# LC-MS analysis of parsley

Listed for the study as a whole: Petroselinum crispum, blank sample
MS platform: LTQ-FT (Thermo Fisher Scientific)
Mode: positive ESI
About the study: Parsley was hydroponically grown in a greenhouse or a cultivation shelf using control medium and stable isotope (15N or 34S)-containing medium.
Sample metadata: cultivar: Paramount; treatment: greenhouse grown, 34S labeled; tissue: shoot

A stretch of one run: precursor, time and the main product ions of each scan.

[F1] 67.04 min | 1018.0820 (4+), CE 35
855.163, 30.66; 878.978, 36.89; 879.692, 56.05; 914.579, 48.61; 970.628, 55.81;
971.711, 28.34; 998.800, 45.46; 1000.057, 30.79; 1063.965, 75.29; 1120.204, 46.53;
1126.717, 27.91; 1155.443, 100.00; 1156.229, 41.92; 1183.902, 39.01; 1212.502, 79.93;
1247.000, 29.05; 1269.656, 31.69; 1653.354, 30.13

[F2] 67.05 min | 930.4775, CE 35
627.430, 1.58; 645.373, 5.61; 679.405, 12.08; 733.446, 1.72; 749.458, 1.04;
750.376, 8.06; 768.337, 100.00; 792.329, 3.36; 810.341, 2.17; 858.509, 1.50;
876.492, 5.02; 894.415, 2.80; 912.428, 2.72

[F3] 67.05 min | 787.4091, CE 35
271.264, 39.87; 287.030, 100.00; 377.307, 30.69; 379.212, 19.70; 449.513, 19.79;
575.119, 20.64; 587.507, 38.62; 599.188, 34.13; 603.293, 24.40; 625.552, 32.50;
648.232, 29.59; 651.127, 43.95; 654.543, 18.09; 667.447, 19.67; 743.596, 24.79;
744.680, 23.68; 745.988, 63.53; 769.341, 61.33

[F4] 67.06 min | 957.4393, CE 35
471.238, 1.03; 672.346, 5.08; 706.287, 5.16; 714.347, 1.02; 776.791, 1.06;
777.435, 9.48; 795.248, 100.00; 819.353, 2.78; 837.094, 1.45; 902.922, 1.13;
903.569, 2.13; 921.450, 5.53; 939.246, 3.30

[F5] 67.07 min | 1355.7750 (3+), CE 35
570.508, 7.68; 1183.375, 9.64; 1192.315, 7.33; 1198.276, 83.69; 1218.629, 8.39;
1231.744, 22.69; 1247.171, 29.13; 1247.885, 26.76; 1303.878, 14.62; 1403.628, 8.08;
1404.412, 14.58; 1460.938, 8.98; 1534.136, 7.85; 1591.099, 8.99; 1648.080, 24.07;
1796.376, 38.33; 1797.115, 100.00; 1847.321, 13.77

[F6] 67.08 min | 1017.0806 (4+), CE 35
308.114, 29.05; 737.532, 22.51; 805.483, 23.06; 850.564, 17.79; 855.539, 41.21;
879.012, 38.53; 970.877, 100.00; 997.883, 31.84; 999.233, 76.61; 1055.307, 17.65;
1064.039, 28.17; 1146.832, 18.02; 1155.209, 44.51; 1156.018, 63.87; 1198.471, 19.73;
1212.844, 20.74; 1247.497, 28.61; 1269.213, 25.42

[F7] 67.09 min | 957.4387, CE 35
471.285, 1.01; 672.357, 5.99; 706.343, 4.79; 776.864, 1.49; 777.470, 9.42;
795.253, 100.00; 837.262, 1.99; 903.231, 1.86; 921.364, 4.28; 939.415, 2.44

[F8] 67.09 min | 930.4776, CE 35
645.490, 6.01; 661.481, 1.11; 679.436, 12.95; 733.439, 1.89; 750.313, 7.71;
767.742, 6.90; 768.364, 100.00; 792.493, 2.80; 810.311, 1.95; 858.384, 2.14;
876.451, 6.23; 894.442, 6.26; 912.324, 2.84

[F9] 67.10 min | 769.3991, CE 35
270.245, 12.66; 403.285, 10.35; 411.345, 12.82; 463.428, 10.02; 464.371, 18.02;
536.481, 13.43; 554.513, 11.67; 558.530, 16.86; 572.711, 11.54; 608.329, 49.24;
626.443, 11.15; 681.141, 10.83; 699.967, 13.20; 717.281, 21.22; 721.245, 14.10;
726.687, 29.91; 734.653, 29.35; 752.353, 100.00

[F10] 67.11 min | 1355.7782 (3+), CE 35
570.378, 6.37; 1183.472, 6.92; 1198.268, 62.99; 1218.997, 5.83; 1231.946, 19.37;
1247.166, 21.91; 1247.878, 15.60; 1297.296, 4.45; 1303.635, 6.87; 1304.353, 6.34;
1404.045, 12.01; 1460.777, 5.00; 1648.337, 19.06; 1704.791, 4.68; 1788.121, 4.56;
1796.227, 7.21; 1796.958, 100.00; 1847.491, 6.21

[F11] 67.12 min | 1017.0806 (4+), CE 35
769.956, 22.46; 777.802, 53.96; 851.111, 28.25; 855.101, 38.45; 878.069, 34.69;
879.933, 29.08; 971.065, 84.47; 971.833, 39.82; 998.542, 37.74; 1063.580, 70.21;
1064.266, 24.32; 1156.054, 100.00; 1184.503, 26.98; 1186.515, 27.25; 1232.229, 29.57;
1247.535, 64.06; 1248.280, 28.74; 1269.024, 23.78

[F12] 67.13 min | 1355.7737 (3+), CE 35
570.451, 9.28; 1183.613, 17.00; 1192.326, 5.79; 1198.454, 90.04; 1218.908, 13.27;
1232.168, 21.63; 1247.719, 55.13; 1303.917, 14.76; 1404.078, 16.38; 1460.794, 9.42;
1534.264, 10.55; 1591.114, 7.01; 1647.908, 10.85; 1648.678, 21.50; 1788.123, 6.04;
1796.834, 100.00; 1797.626, 52.83; 1847.695, 10.04

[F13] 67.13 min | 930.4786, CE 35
643.500, 1.13; 645.480, 6.14; 679.413, 13.72; 733.390, 1.43; 750.347, 7.59;
768.320, 100.00; 769.250, 1.15; 792.420, 3.76; 810.362, 2.38; 858.438, 1.97;
876.353, 5.96; 894.491, 5.85; 912.294, 1.72

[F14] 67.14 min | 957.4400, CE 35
307.249, 1.07; 672.381, 6.50; 706.351, 5.13; 776.773, 1.41; 777.482, 8.73;
795.276, 100.00; 819.470, 1.63; 837.226, 2.51; 903.389, 3.72; 921.303, 4.37;
939.324, 3.66

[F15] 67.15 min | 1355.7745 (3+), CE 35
570.437, 7.90; 1183.310, 9.69; 1198.468, 82.03; 1218.955, 11.56; 1232.098, 25.90;
1247.046, 17.57; 1247.682, 34.67; 1248.403, 11.74; 1303.849, 15.60; 1403.933, 9.92;
1404.548, 7.84; 1460.393, 12.65; 1461.240, 9.03; 1534.513, 7.86; 1648.210, 21.23;
1648.993, 8.84; 1796.855, 100.00; 1797.711, 52.83

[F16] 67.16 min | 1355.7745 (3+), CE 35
570.385, 6.29; 1183.398, 13.44; 1192.266, 8.13; 1198.135, 82.37; 1218.888, 15.55;
1231.779, 25.39; 1247.369, 59.91; 1304.191, 11.19; 1337.957, 6.27; 1403.765, 17.82;
1404.517, 8.72; 1460.239, 9.59; 1460.974, 6.89; 1590.990, 8.83; 1648.011, 25.85;
1796.457, 100.00; 1797.141, 45.95; 1847.087, 8.12

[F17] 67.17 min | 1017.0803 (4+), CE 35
308.291, 55.42; 461.329, 28.37; 498.224, 17.26; 602.667, 19.37; 693.202, 11.96;
707.416, 27.44; 720.890, 40.75; 725.427, 36.23; 836.500, 20.51; 854.258, 100.00;
894.779, 26.37; 904.625, 11.80; 931.302, 20.41; 956.323, 16.81; 962.747, 12.01;
980.551, 20.41; 998.565, 17.22; 1256.630, 13.55

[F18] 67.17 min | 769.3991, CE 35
266.968, 7.42; 285.100, 6.70; 413.850, 13.13; 517.254, 4.84; 563.515, 6.92;
573.975, 8.12; 579.584, 7.73; 607.514, 20.09; 608.431, 42.63; 647.581, 13.85;
653.528, 5.29; 689.267, 10.64; 703.087, 10.02; 710.726, 6.70; 716.863, 8.24;
727.602, 5.10; 734.256, 22.81; 752.369, 100.00

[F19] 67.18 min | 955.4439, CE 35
672.333, 4.75; 686.486, 1.53; 704.382, 3.65; 714.352, 1.22; 775.381, 11.25;
793.285, 100.00; 817.425, 1.18; 835.242, 2.00; 883.441, 1.06; 901.242, 3.44;
919.243, 3.17; 937.228, 2.44

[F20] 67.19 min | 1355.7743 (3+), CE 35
570.457, 5.74; 1183.201, 6.02; 1183.812, 4.71; 1192.391, 4.38; 1198.437, 63.62;
1218.853, 6.05; 1232.085, 19.78; 1247.130, 14.11; 1247.962, 26.78; 1303.820, 4.54;
1304.563, 5.49; 1404.044, 9.58; 1460.588, 10.18; 1591.121, 4.57; 1647.776, 4.88;
1648.704, 13.90; 1797.115, 100.00; 1847.306, 6.04

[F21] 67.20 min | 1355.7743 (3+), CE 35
570.506, 10.11; 1183.087, 8.12; 1192.267, 9.53; 1198.114, 80.57; 1218.573, 10.50;
1231.810, 28.74; 1247.349, 60.16; 1303.481, 14.81; 1338.183, 9.66; 1403.920, 19.41;
1460.144, 9.05; 1533.884, 11.08; 1554.698, 9.79; 1591.400, 6.39; 1648.008, 33.40;
1796.324, 54.93; 1796.927, 100.00; 1847.223, 17.41

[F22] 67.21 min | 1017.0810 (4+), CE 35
308.085, 55.91; 376.279, 7.07; 527.273, 23.56; 723.284, 17.96; 794.310, 11.93;
822.729, 13.31; 836.175, 50.59; 837.522, 17.53; 851.243, 8.43; 853.085, 13.34;
854.452, 100.00; 887.650, 10.54; 928.387, 20.74; 941.528, 10.42; 945.696, 11.10;
980.236, 8.44; 998.277, 37.96; 1093.239, 16.30

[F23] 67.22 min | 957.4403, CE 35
409.419, 1.13; 672.213, 1.30; 673.450, 5.82; 706.680, 2.08; 707.443, 3.53;
777.592, 2.75; 778.283, 10.28; 794.434, 2.47; 795.543, 27.37; 796.337, 100.00;
820.575, 1.18; 837.775, 1.26; 838.448, 2.99; 904.392, 4.41; 922.295, 6.71;
940.601, 2.62

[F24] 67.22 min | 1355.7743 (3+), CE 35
570.376, 7.86; 1183.364, 10.46; 1183.986, 8.34; 1198.609, 100.00; 1219.042, 9.71;
1231.954, 13.07; 1232.606, 15.75; 1247.868, 57.76; 1303.619, 8.64; 1404.048, 10.11;
1404.826, 9.36; 1460.762, 8.87; 1461.538, 7.44; 1648.266, 14.54; 1648.968, 8.76;
1796.838, 64.06; 1797.691, 84.28; 1848.157, 10.75

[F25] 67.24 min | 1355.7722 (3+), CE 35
570.482, 14.03; 1183.324, 11.78; 1192.150, 14.10; 1198.164, 83.20; 1218.707, 12.95;
1231.707, 22.36; 1247.360, 51.61; 1303.869, 11.95; 1403.688, 13.84; 1404.300, 11.15;
1460.413, 14.62; 1534.003, 10.68; 1648.052, 34.59; 1787.939, 7.93; 1796.408, 100.00;
1797.037, 54.20; 1797.803, 7.73; 1847.232, 15.62

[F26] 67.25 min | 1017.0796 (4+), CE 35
308.134, 20.20; 350.328, 30.54; 662.938, 53.03; 671.154, 13.79; 764.966, 12.87;
825.260, 12.90; 836.394, 8.04; 854.085, 100.00; 854.694, 14.42; 890.517, 16.10;
927.135, 15.14; 929.528, 46.39; 930.458, 13.66; 942.809, 11.29; 998.345, 91.70;
999.115, 13.68; 1035.369, 15.36; 1786.435, 12.02

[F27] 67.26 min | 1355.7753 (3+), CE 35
1183.667, 14.50; 1192.567, 6.96; 1198.062, 15.41; 1198.680, 92.29; 1218.973, 7.92;
1232.221, 29.30; 1247.730, 62.26; 1304.011, 13.39; 1404.633, 16.16; 1460.670, 11.06;
1534.655, 7.15; 1591.760, 7.54; 1648.211, 13.54; 1649.090, 21.42; 1788.508, 7.36;
1796.855, 64.21; 1797.693, 100.00; 1848.157, 8.12

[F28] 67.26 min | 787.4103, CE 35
287.095, 100.00; 411.961, 8.01; 433.057, 13.45; 501.049, 9.81; 509.267, 6.74;
518.972, 9.36; 557.804, 6.40; 572.532, 8.50; 581.616, 16.67; 625.433, 7.24;
628.128, 6.34; 628.872, 7.58; 657.025, 11.16; 715.138, 9.01; 732.596, 10.36;
751.379, 7.67; 769.497, 33.18; 772.346, 6.35

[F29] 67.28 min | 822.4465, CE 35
445.375, 5.31; 463.272, 33.47; 567.063, 3.10; 571.661, 2.92; 583.981, 2.65;
589.593, 2.64; 597.334, 2.69; 607.351, 100.00; 622.501, 2.56; 685.213, 6.17;
738.015, 2.62; 751.501, 7.81; 756.892, 4.28; 765.645, 16.76; 769.275, 11.30;
783.192, 3.32; 784.020, 4.00; 786.677, 21.17

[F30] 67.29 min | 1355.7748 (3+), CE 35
570.467, 5.26; 1183.506, 5.39; 1198.584, 68.41; 1218.980, 6.39; 1231.820, 5.16;
1232.436, 14.28; 1247.238, 9.74; 1248.004, 29.91; 1304.253, 5.36; 1404.081, 6.33;
1404.769, 6.65; 1461.244, 12.23; 1534.515, 6.05; 1648.317, 10.72; 1649.117, 11.37;
1796.549, 9.82; 1797.451, 100.00; 1847.943, 8.51

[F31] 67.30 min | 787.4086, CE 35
287.184, 39.79; 359.199, 14.73; 427.072, 12.76; 459.452, 11.43; 469.564, 12.95;
477.360, 14.03; 602.044, 19.35; 607.299, 35.06; 610.635, 14.29; 611.368, 21.28;
615.039, 27.83; 625.360, 53.66; 658.530, 14.60; 680.054, 17.38; 690.364, 20.50;
713.503, 14.76; 764.719, 20.19; 769.409, 100.00

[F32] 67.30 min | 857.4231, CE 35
371.360, 1.46; 570.464, 1.29; 572.460, 3.40; 606.443, 13.31; 660.603, 1.47;
677.347, 7.89; 695.369, 100.00; 719.211, 3.77; 737.518, 1.86; 803.562, 2.51;
821.363, 3.25; 839.390, 1.46

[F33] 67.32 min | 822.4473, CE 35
395.204, 4.00; 445.267, 12.50; 463.383, 44.58; 589.356, 9.20; 607.401, 100.00;
660.502, 4.67; 715.161, 3.79; 724.414, 3.39; 738.651, 4.93; 741.052, 3.11;
751.294, 8.67; 765.731, 6.38; 768.601, 10.28; 769.378, 13.99; 786.639, 13.37;
800.518, 4.24; 804.335, 6.88; 805.821, 4.14

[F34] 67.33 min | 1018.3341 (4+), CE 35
778.958, 29.42; 855.752, 44.48; 856.463, 76.03; 878.645, 30.05; 879.621, 63.72;
908.243, 24.87; 971.611, 46.80; 997.921, 27.37; 1000.295, 55.57; 1063.977, 100.00;
1146.326, 48.14; 1154.749, 26.93; 1155.749, 51.07; 1183.554, 69.48; 1198.684, 42.53;
1247.645, 26.20; 1248.457, 28.08; 1298.056, 49.71

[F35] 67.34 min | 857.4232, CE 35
572.364, 4.86; 606.374, 14.50; 614.523, 1.11; 660.608, 1.59; 677.351, 8.40;
695.289, 100.00; 719.290, 1.92; 737.211, 1.72; 785.371, 1.36; 803.467, 4.32;
821.561, 6.32; 839.393, 1.87

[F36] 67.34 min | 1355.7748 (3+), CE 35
1184.368, 10.64; 1198.836, 100.00; 1219.358, 11.36; 1232.262, 18.51; 1232.930, 12.07;
1247.588, 24.11; 1248.432, 40.28; 1303.992, 9.56; 1304.914, 8.95; 1404.515, 13.62;
1405.576, 9.79; 1461.620, 12.22; 1648.653, 17.69; 1649.303, 12.55; 1796.876, 16.87;
1797.484, 81.01; 1798.187, 71.44; 1847.848, 9.13

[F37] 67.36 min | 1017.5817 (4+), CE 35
308.079, 23.00; 370.184, 24.62; 765.450, 61.87; 854.982, 26.95; 888.434, 36.57;
960.044, 40.53; 970.620, 47.00; 974.184, 36.55; 998.002, 47.02; 998.934, 53.52;
1033.407, 27.00; 1035.366, 28.39; 1063.350, 34.96; 1098.563, 47.00; 1155.267, 100.00;
1260.153, 23.88; 1269.461, 22.69; 1314.028, 24.35

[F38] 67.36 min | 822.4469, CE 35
445.337, 10.07; 463.476, 25.44; 589.299, 5.54; 606.758, 10.89; 607.406, 100.00;
722.839, 2.95; 736.614, 3.41; 738.084, 4.72; 751.061, 7.04; 751.683, 16.09;
765.748, 16.80; 766.480, 10.00; 769.112, 16.53; 777.934, 11.82; 781.668, 3.18;
786.613, 14.59; 787.563, 4.07; 788.443, 5.36

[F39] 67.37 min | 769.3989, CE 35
269.227, 7.60; 311.041, 6.20; 317.325, 13.27; 339.265, 19.13; 376.900, 6.16;
380.459, 6.34; 441.064, 10.40; 463.381, 17.20; 517.366, 7.71; 557.179, 6.41;
571.182, 10.69; 586.582, 9.90; 589.241, 17.98; 607.389, 40.99; 646.560, 6.36;
725.690, 6.38; 733.469, 20.34; 751.338, 100.00

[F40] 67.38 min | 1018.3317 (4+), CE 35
436.280, 46.73; 482.238, 36.65; 612.785, 27.88; 722.449, 26.34; 727.311, 45.07;
854.891, 42.31; 855.891, 41.77; 856.577, 48.12; 879.169, 83.50; 914.677, 28.71;
957.730, 42.38; 971.196, 94.09; 1076.893, 26.37; 1077.954, 36.21; 1156.125, 100.00;
1247.920, 74.76; 1269.054, 27.32; 1304.879, 32.91

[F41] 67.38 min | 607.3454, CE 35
267.212, 6.85; 269.281, 7.01; 271.059, 100.00; 287.194, 3.12; 303.368, 2.52;
321.242, 5.31; 339.300, 14.51; 376.981, 4.43; 389.358, 2.26; 395.266, 23.79;
461.308, 3.26; 463.333, 10.83; 475.120, 53.52; 479.309, 5.61; 511.470, 3.52;
533.369, 2.93; 571.391, 7.97; 589.386, 17.99

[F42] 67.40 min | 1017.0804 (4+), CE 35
500.006, 36.94; 684.343, 71.09; 768.811, 62.65; 850.820, 41.82; 855.071, 100.00;
870.782, 37.55; 879.084, 49.39; 879.955, 52.64; 914.308, 69.78; 970.495, 84.86;
973.297, 57.37; 999.595, 43.73; 1054.671, 48.07; 1120.289, 49.90; 1175.049, 63.43;
1206.452, 38.70; 1247.382, 54.20; 1915.347, 46.61

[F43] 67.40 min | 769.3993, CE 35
269.307, 9.02; 271.116, 8.63; 379.373, 11.65; 463.319, 20.50; 507.424, 9.36;
557.280, 9.42; 571.320, 15.80; 589.482, 20.72; 595.752, 8.39; 607.260, 56.35;
637.313, 13.34; 653.304, 8.87; 679.459, 14.73; 709.776, 12.42; 715.315, 12.40;
733.458, 39.82; 750.904, 34.47; 751.510, 100.00

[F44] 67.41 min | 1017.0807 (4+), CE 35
310.091, 21.46; 778.159, 20.84; 838.284, 18.93; 845.263, 10.76; 851.260, 26.03;
855.357, 31.30; 856.404, 49.95; 879.175, 33.23; 914.336, 27.51; 971.268, 73.19;
999.341, 12.26; 1063.675, 22.51; 1120.559, 48.78; 1156.332, 100.00; 1183.932, 38.48;
1219.920, 16.44; 1248.283, 15.93; 1269.865, 19.78

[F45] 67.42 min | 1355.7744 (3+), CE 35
570.432, 5.19; 1183.534, 5.65; 1184.299, 6.26; 1198.497, 28.61; 1199.101, 36.55;
1219.398, 7.73; 1232.548, 17.05; 1247.596, 22.24; 1248.447, 20.00; 1304.668, 9.14;
1404.637, 9.30; 1461.280, 9.00; 1535.064, 5.15; 1648.768, 11.26; 1649.652, 5.63;
1796.792, 9.55; 1797.795, 100.00; 1847.857, 5.50

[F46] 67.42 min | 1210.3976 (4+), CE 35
833.190, 21.14; 885.239, 24.89; 938.003, 29.93; 1036.530, 22.24; 1047.059, 60.45;
1061.259, 21.64; 1163.395, 24.23; 1192.635, 20.17; 1261.840, 32.59; 1356.313, 20.69;
1393.774, 26.49; 1427.391, 100.00; 1437.511, 18.71; 1470.306, 93.41; 1475.872, 95.90;
1476.573, 59.13; 1558.112, 19.93; 1667.955, 22.73

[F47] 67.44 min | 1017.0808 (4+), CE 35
529.299, 26.39; 758.963, 36.30; 766.118, 27.44; 835.475, 43.70; 837.308, 42.36;
855.286, 51.51; 973.307, 31.30; 981.077, 33.81; 998.821, 52.00; 999.490, 41.58;
1063.752, 50.34; 1119.939, 87.26; 1232.233, 100.00; 1247.420, 70.75; 1268.788, 40.70;
1297.323, 40.19; 1325.389, 28.71; 1530.609, 26.59

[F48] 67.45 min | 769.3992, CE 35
235.091, 5.24; 285.120, 9.84; 333.265, 5.22; 393.195, 9.22; 395.311, 12.01;
435.314, 7.05; 447.210, 5.58; 463.397, 11.64; 553.215, 10.28; 571.254, 6.16;
587.206, 6.02; 589.401, 12.50; 602.248, 6.59; 607.334, 55.03; 687.524, 8.58;
715.286, 11.94; 733.400, 13.43; 751.404, 100.00

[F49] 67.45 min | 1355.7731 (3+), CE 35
570.513, 4.26; 1154.746, 4.56; 1183.303, 11.03; 1192.036, 10.03; 1197.967, 57.81;
1218.670, 8.41; 1231.692, 17.05; 1247.208, 56.35; 1291.441, 5.77; 1403.761, 10.99;
1460.342, 13.77; 1534.007, 7.20; 1554.670, 4.94; 1590.902, 5.96; 1647.782, 20.68;
1747.904, 5.51; 1796.427, 100.00; 1847.100, 6.15

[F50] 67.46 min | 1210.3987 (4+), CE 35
580.141, 8.52; 949.914, 12.35; 1047.343, 26.95; 1054.680, 8.39; 1103.116, 26.49;
1155.415, 8.53; 1163.715, 15.80; 1261.575, 53.52; 1299.049, 13.09; 1355.836, 12.18;
1393.815, 33.13; 1427.183, 18.65; 1431.895, 11.37; 1465.101, 16.70; 1470.488, 14.15;
1476.337, 100.00; 1477.388, 33.20; 1826.171, 7.96

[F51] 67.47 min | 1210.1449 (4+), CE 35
738.135, 10.36; 885.303, 16.58; 918.344, 34.96; 1046.435, 8.14; 1047.507, 83.15;
1054.584, 7.56; 1061.643, 9.54; 1080.553, 8.07; 1102.485, 17.42; 1106.234, 12.44;
1155.519, 26.32; 1275.750, 14.21; 1355.672, 20.03; 1375.907, 16.78; 1393.341, 9.53;
1427.279, 36.82; 1470.100, 18.44; 1476.045, 100.00

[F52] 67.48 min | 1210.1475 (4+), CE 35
636.402, 17.53; 771.219, 12.62; 885.323, 29.74; 1011.425, 16.31; 1046.245, 21.31;
1047.565, 38.75; 1054.361, 23.10; 1191.231, 11.04; 1261.129, 51.86; 1355.751, 38.84;
1393.433, 21.75; 1427.005, 45.48; 1451.243, 10.72; 1469.987, 26.22; 1475.782, 100.00;
1476.459, 37.77; 1477.879, 20.26; 1756.152, 13.99

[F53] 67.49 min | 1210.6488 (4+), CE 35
410.158, 10.53; 557.370, 9.81; 1048.405, 6.27; 1054.222, 12.30; 1103.293, 7.66;
1164.053, 7.88; 1232.637, 10.10; 1249.927, 6.87; 1255.486, 17.85; 1261.831, 34.50;
1262.557, 9.62; 1331.971, 8.70; 1394.029, 15.58; 1427.734, 44.09; 1470.443, 30.47;
1471.127, 9.17; 1476.707, 100.00; 1738.012, 6.32

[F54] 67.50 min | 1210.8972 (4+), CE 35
410.111, 19.23; 960.212, 9.86; 1048.501, 9.67; 1054.506, 15.04; 1141.231, 10.06;
1164.044, 22.56; 1195.113, 7.51; 1256.142, 44.41; 1261.950, 44.48; 1349.994, 9.19;
1356.572, 35.30; 1394.147, 35.91; 1408.556, 9.66; 1427.818, 10.10; 1470.960, 35.06;
1476.869, 100.00; 1508.779, 9.74; 1756.937, 10.48

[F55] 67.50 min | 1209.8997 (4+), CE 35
472.346, 14.98; 738.135, 14.44; 831.984, 16.78; 867.432, 15.71; 885.454, 40.58;
895.893, 28.05; 900.433, 21.63; 1046.626, 69.53; 1047.468, 100.00; 1103.304, 31.71;
1163.721, 38.06; 1165.132, 21.33; 1191.223, 27.56; 1248.948, 17.10; 1260.871, 17.04;
1450.845, 26.44; 1475.825, 34.64; 1836.864, 13.49

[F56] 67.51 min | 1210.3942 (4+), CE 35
867.310, 6.61; 885.352, 5.02; 1047.386, 16.06; 1054.240, 7.96; 1125.723, 8.47;
1248.960, 8.37; 1261.632, 42.63; 1318.882, 5.98; 1355.460, 6.31; 1387.864, 6.79;
1393.738, 14.07; 1427.092, 15.73; 1427.739, 5.09; 1451.245, 5.26; 1452.287, 5.38;
1470.249, 30.18; 1476.340, 100.00; 1755.856, 7.00

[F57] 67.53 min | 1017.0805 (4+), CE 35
702.151, 64.01; 766.001, 69.73; 815.978, 32.52; 855.246, 53.42; 878.438, 85.50;
879.680, 56.40; 971.109, 91.70; 998.036, 60.40; 1054.531, 32.42; 1063.958, 50.98;
1105.953, 35.74; 1120.434, 86.62; 1146.227, 32.03; 1154.499, 68.55; 1155.746, 67.77;
1183.501, 34.20; 1212.750, 75.15; 1268.788, 100.00

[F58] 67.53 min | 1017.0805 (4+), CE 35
308.204, 27.08; 443.350, 22.64; 457.502, 18.07; 530.630, 32.84; 707.551, 17.86;
725.190, 24.73; 726.714, 39.97; 835.366, 39.77; 836.330, 33.40; 854.109, 93.21;
855.064, 100.00; 957.331, 46.19; 981.975, 19.08; 986.006, 16.87; 998.217, 40.50;
999.357, 50.68; 1063.405, 24.98; 1155.507, 48.54

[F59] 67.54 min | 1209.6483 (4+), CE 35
410.098, 5.87; 1080.926, 5.77; 1102.731, 17.61; 1154.875, 4.46; 1261.248, 9.84;
1261.970, 15.49; 1354.342, 4.95; 1356.119, 7.38; 1393.702, 38.60; 1427.437, 26.00;
1458.511, 4.47; 1460.454, 5.02; 1464.687, 6.35; 1470.502, 33.08; 1471.325, 4.49;
1476.488, 100.00; 1610.470, 4.82; 1757.987, 5.62

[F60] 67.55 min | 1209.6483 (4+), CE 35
1029.342, 17.75; 1046.665, 41.60; 1047.383, 77.88; 1053.979, 29.49; 1072.168, 21.22;
1191.703, 26.95; 1255.261, 25.88; 1260.984, 53.37; 1261.796, 25.10; 1355.870, 56.59;
1393.103, 37.65; 1393.710, 41.24; 1459.443, 16.43; 1463.959, 25.81; 1469.838, 29.76;
1475.903, 100.00; 1476.577, 22.16; 1891.893, 24.91

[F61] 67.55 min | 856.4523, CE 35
325.080, 27.78; 353.128, 43.48; 366.226, 33.72; 605.561, 42.46; 648.153, 16.04;
667.898, 60.50; 677.041, 26.64; 691.271, 17.16; 693.289, 40.09; 694.355, 100.00;
709.402, 56.25; 781.070, 18.47; 795.471, 45.21; 811.241, 59.91; 821.187, 80.08;
826.556, 26.12; 837.500, 15.20; 842.472, 14.89

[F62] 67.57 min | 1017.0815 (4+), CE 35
307.889, 36.30; 778.088, 41.94; 833.502, 20.03; 837.399, 47.14; 854.451, 92.33;
855.306, 55.42; 886.907, 21.04; 887.576, 28.76; 924.709, 22.14; 936.164, 57.57;
972.386, 16.87; 975.935, 26.39; 988.410, 21.86; 998.481, 32.93; 1116.713, 100.00;
1202.115, 41.33; 1206.374, 51.61; 1248.699, 45.14

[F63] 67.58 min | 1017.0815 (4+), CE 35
730.663, 35.45; 765.726, 62.79; 878.355, 55.52; 879.098, 62.99; 914.264, 34.72;
971.217, 77.88; 1076.708, 43.04; 1119.692, 49.27; 1120.347, 43.73; 1146.779, 60.30;
1155.166, 100.00; 1155.954, 86.47; 1183.231, 39.50; 1192.042, 79.39; 1198.812, 59.67;
1219.529, 51.17; 1247.590, 45.14; 1298.054, 95.61

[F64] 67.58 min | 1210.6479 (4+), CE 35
410.271, 5.23; 950.789, 6.76; 1054.479, 9.03; 1056.465, 4.73; 1103.024, 5.19;
1163.189, 6.26; 1255.880, 8.44; 1261.718, 26.64; 1294.211, 5.05; 1350.293, 8.22;
1355.932, 12.68; 1393.947, 27.54; 1427.865, 8.86; 1464.865, 6.57; 1467.261, 11.07;
1470.487, 20.89; 1471.218, 7.53; 1476.567, 100.00

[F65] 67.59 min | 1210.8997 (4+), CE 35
1048.267, 4.75; 1054.380, 13.32; 1103.214, 8.31; 1163.856, 6.35; 1192.447, 6.09;
1256.055, 8.35; 1262.036, 45.53; 1291.585, 4.71; 1350.209, 8.69; 1356.418, 10.24;
1373.226, 5.32; 1381.588, 4.84; 1394.226, 15.60; 1427.849, 17.90; 1464.836, 5.80;
1470.428, 19.43; 1471.277, 12.43; 1476.813, 100.00

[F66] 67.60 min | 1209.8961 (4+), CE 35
557.075, 9.05; 830.736, 8.48; 909.390, 8.22; 915.689, 12.95; 1029.392, 30.93;
1047.129, 100.00; 1047.973, 9.71; 1078.338, 9.05; 1144.889, 7.61; 1168.445, 11.33;
1189.026, 19.40; 1191.269, 19.38; 1355.994, 14.87; 1392.835, 8.01; 1470.615, 18.42;
1476.182, 14.26; 1489.995, 16.17; 1784.470, 15.82

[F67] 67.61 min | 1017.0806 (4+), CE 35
765.657, 75.54; 802.409, 55.81; 822.136, 45.00; 871.153, 28.76; 878.723, 90.87;
879.649, 46.14; 914.832, 38.26; 970.844, 86.87; 971.602, 28.96; 1063.720, 100.00;
1079.921, 27.95; 1120.450, 29.03; 1154.486, 73.68; 1155.488, 50.93; 1183.552, 71.78;
1192.223, 32.69; 1247.938, 48.51; 1269.180, 50.00

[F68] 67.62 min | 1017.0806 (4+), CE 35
530.507, 12.87; 617.826, 24.90; 637.375, 26.68; 691.085, 18.25; 708.096, 22.16;
725.009, 27.47; 854.985, 100.00; 881.608, 45.48; 887.272, 14.00; 888.493, 43.02;
972.688, 12.76; 980.531, 15.09; 994.969, 27.08; 998.414, 87.70; 1001.063, 40.72;
1183.164, 17.44; 1189.962, 20.36; 1468.360, 17.43

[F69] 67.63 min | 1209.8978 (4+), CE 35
558.021, 12.37; 629.729, 11.34; 885.543, 11.17; 886.402, 25.39; 900.732, 13.33;
917.014, 11.63; 971.576, 11.17; 1046.121, 15.48; 1047.416, 100.00; 1080.557, 39.01;
1191.518, 25.71; 1211.440, 13.16; 1261.362, 30.13; 1355.761, 24.91; 1464.045, 19.43;
1475.745, 33.72; 1478.365, 15.50; 1867.171, 11.68

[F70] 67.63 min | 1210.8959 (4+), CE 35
410.479, 10.89; 1048.122, 6.84; 1054.386, 12.08; 1163.930, 5.68; 1261.706, 22.89;
1262.394, 11.68; 1356.845, 6.71; 1394.078, 28.42; 1422.322, 6.08; 1427.642, 27.93;
1459.042, 6.38; 1460.423, 6.50; 1465.051, 8.61; 1470.556, 5.82; 1471.199, 14.47;
1476.888, 100.00; 1478.077, 11.93; 1792.367, 8.14

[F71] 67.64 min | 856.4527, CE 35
310.068, 43.16; 335.309, 17.11; 455.117, 24.15; 464.512, 18.47; 483.305, 16.24;
497.226, 46.53; 573.547, 20.67; 614.720, 20.59; 659.273, 54.54; 694.395, 100.00;
721.600, 16.22; 732.717, 18.46; 767.863, 26.37; 782.361, 25.24; 783.809, 20.58;
813.750, 17.32; 820.752, 57.96; 838.563, 70.70

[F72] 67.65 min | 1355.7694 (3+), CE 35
1183.385, 12.34; 1192.234, 9.53; 1198.257, 94.53; 1218.806, 12.46; 1232.061, 33.57;
1247.152, 28.12; 1247.824, 33.06; 1303.488, 15.09; 1403.657, 10.41; 1404.376, 10.13;
1460.681, 22.07; 1591.223, 13.01; 1647.847, 12.56; 1648.636, 21.00; 1748.434, 9.89;
1796.475, 71.58; 1797.303, 100.00; 1847.549, 7.87

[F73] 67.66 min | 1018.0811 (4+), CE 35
765.651, 23.60; 778.124, 19.76; 855.457, 55.81; 878.536, 65.53; 879.470, 38.09;
898.943, 16.74; 970.485, 21.29; 971.308, 63.04; 998.903, 38.65; 1063.476, 47.95;
1146.824, 23.91; 1155.159, 100.00; 1156.230, 96.24; 1184.214, 41.19; 1212.391, 40.87;
1219.384, 22.57; 1248.062, 31.54; 1269.534, 18.62

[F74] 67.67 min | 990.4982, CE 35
501.406, 1.93; 578.319, 1.57; 663.352, 4.63; 681.404, 49.15; 699.445, 10.94;
753.423, 2.90; 792.554, 2.29; 810.370, 9.08; 828.301, 100.00; 843.296, 9.17;
860.733, 2.37; 861.427, 6.99; 910.514, 1.70; 915.567, 2.40; 972.483, 5.51
